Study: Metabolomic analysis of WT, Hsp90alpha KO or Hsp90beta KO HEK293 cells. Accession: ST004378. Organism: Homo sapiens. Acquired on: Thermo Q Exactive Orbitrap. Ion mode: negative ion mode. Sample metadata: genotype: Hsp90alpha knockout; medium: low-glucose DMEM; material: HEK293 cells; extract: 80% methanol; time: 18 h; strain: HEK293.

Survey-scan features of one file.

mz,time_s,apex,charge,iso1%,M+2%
231.045,443,3.2e4,-,-,-
361.072,444,1.1e5,-,-,-
307.068,444,9.0e4,-,-,-
156.912,444,8.1e4,-,-,-
343.044,444,6.1e4,-,-,-
225.064,444,5.5e4,-,-,-
203.072,444,5.1e4,-,-,-
203.091,444,4.3e4,-,-,-
234.054,444,4.0e4,-,-,-
301.120,444,3.7e4,-,-,-
380.163,444,3.3e4,-,-,-
389.070,444,3.1e4,-,-,-
171.041,444,3.1e4,-,-,-
196.028,446,3.3e5,1,7,-
332.145,446,2.8e5,1,10,-
326.124,446,2.2e5,1,19,-
301.059,446,6.9e4,-,-,-
288.060,446,6.8e4,-,-,-
199.039,447,3.6e5,-,-,-
94.990,447,2.1e5,-,-,-
429.154,447,1.6e5,1,24,-
367.088,447,1.5e5,-,-,-
116.050,447,4.9e4,-,-,-
288.120,447,4.7e4,-,-,-
178.018,447,4.5e4,-,-,-
223.082,447,4.5e4,-,-,-
271.070,447,3.8e4,-,-,-
511.157,447,3.6e4,-,-,-
261.041,448,3.1e5,1,13,34
216.088,448,1.1e5,-,-,-
352.133,448,6.6e4,-,-,-
270.039,448,6.6e4,-,-,-
239.060,448,5.9e4,-,-,-
309.086,448,4.7e4,-,-,-
487.112,448,4.5e4,-,-,-
204.080,448,4.5e4,-,-,-
434.124,448,4.3e4,-,-,-
297.095,448,4.2e4,-,-,-
148.034,448,3.6e4,-,-,-
432.074,448,3.5e4,-,-,-
